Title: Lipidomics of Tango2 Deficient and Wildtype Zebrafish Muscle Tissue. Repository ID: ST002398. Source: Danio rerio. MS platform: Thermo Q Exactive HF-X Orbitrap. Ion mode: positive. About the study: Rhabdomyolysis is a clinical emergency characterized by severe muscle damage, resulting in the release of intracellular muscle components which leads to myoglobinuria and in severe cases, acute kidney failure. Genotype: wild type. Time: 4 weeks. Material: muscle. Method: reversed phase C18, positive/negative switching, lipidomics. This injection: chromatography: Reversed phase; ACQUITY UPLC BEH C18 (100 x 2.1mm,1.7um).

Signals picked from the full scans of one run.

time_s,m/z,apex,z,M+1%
534,1642.0841,1.4e7,1,86
534,218.8587,1.1e7,-,-
534,1505.1086,9.3e6,1,92
534,770.5135,7.8e6,-,-
534,736.4920,7.6e6,-,-
534,1567.0555,6.5e6,-,-
534,771.5165,6.5e6,-,-
534,1632.1006,6.3e6,-,-
534,1682.1174,5.4e6,1,88
534,1202.3356,5.0e6,1,115
534,1650.4474,3.7e6,-,-
535,1496.0695,2.3e7,1,67
535,1668.1016,1.3e7,1,100
535,1602.1143,7.3e6,1,87
535,1429.0770,6.6e6,1,76
535,1606.0909,6.1e6,1,105
535,1690.1464,4.8e6,1,151
535,595.4717,3.6e6,-,-
536,1592.0652,1.7e7,1,91
536,1458.0555,6.0e6,1,103
536,1628.1243,5.4e6,1,123
536,1531.0661,4.4e6,-,-
538,597.4879,5.6e7,1,38
538,1522.0864,4.8e7,1,99
538,1492.0413,7.3e6,1,86
538,1519.0616,7.3e6,-,-
538,1455.0920,6.9e6,1,102
538,1544.0672,6.8e6,-,-
538,1736.1670,5.8e6,1,165
538,1677.0705,5.3e6,-,-
538,1540.0903,4.1e6,-,-
538,884.5380,2.3e6,-,-
539,1572.1028,3.5e7,1,102
539,1618.0842,1.8e7,1,100
539,1575.1204,1.7e7,1,47
539,1484.0699,1.7e7,1,95
539,1601.1379,1.2e7,1,59
539,1556.0910,8.4e6,-,-
539,1713.1668,5.8e6,-,-
539,861.5308,2.9e6,-,-
539,874.5528,2.7e6,-,-
540,1686.1490,2.6e7,1,97
540,818.5104,1.7e7,1,54
540,593.4566,8.4e6,1,33
540,729.5559,4.9e6,-,-
540,743.4635,4.7e6,-,-
540,909.5491,4.7e6,1,61
540,1580.0792,3.5e6,-,-
540,840.5916,3.3e6,-,-
541,611.4671,3.8e7,1,43
541,628.4938,3.3e7,1,42
541,335.2578,1.6e7,1,24
541,928.5837,1.4e7,1,54
541,650.5211,1.3e7,-,-
541,633.4491,9.7e6,1,47
541,242.2842,9.4e6,-,-
541,868.5838,7.7e6,1,56
541,896.6168,7.7e6,-,-
541,700.4919,6.4e6,-,-
541,333.2424,6.1e6,-,-
541,774.5068,4.9e6,-,-
541,559.4721,4.5e6,-,-
541,1710.1477,3.9e6,1,137
541,1698.1490,3.5e6,1,88
543,826.5365,1.6e7,1,51
543,842.5663,1.4e7,1,46
543,788.5596,1.4e7,1,51
543,1649.1402,9.7e6,-,-
543,774.5635,8.7e6,-,-
543,918.5425,4.1e6,-,-
543,1153.7215,3.3e6,-,-
543,610.4907,2.3e6,-,-
544,902.5673,1.4e7,1,55
544,740.5581,7.8e6,1,52
544,445.3677,5.9e6,-,-
544,682.5617,5.3e6,-,-
544,611.5020,5.1e6,-,-
544,762.5447,4.4e6,-,-
544,337.2736,3.9e6,-,-
544,842.5117,3.4e6,-,-
544,1672.1274,3.1e6,1,133
545,667.6137,3.4e7,1,51
545,752.5210,1.7e7,1,50
545,1054.2977,1.2e7,1,94
545,894.5412,8.6e6,1,47
545,384.3260,7.9e6,1,35
545,386.3418,5.9e6,-,-
545,701.5589,5.5e6,1,57
545,894.6010,4.2e6,1,84
545,736.5463,3.8e6,-,-
545,743.6767,3.6e6,-,-
545,645.6291,2.6e6,-,-
547,623.5036,4.4e7,1,50
547,685.6244,2.3e7,1,45
547,798.5628,1.3e7,1,50
547,665.6552,1.0e7,1,56
547,1648.1345,8.7e6,-,-
547,678.5090,6.6e6,1,48
547,1501.4110,4.9e6,-,-
547,1461.0738,4.3e6,1,62
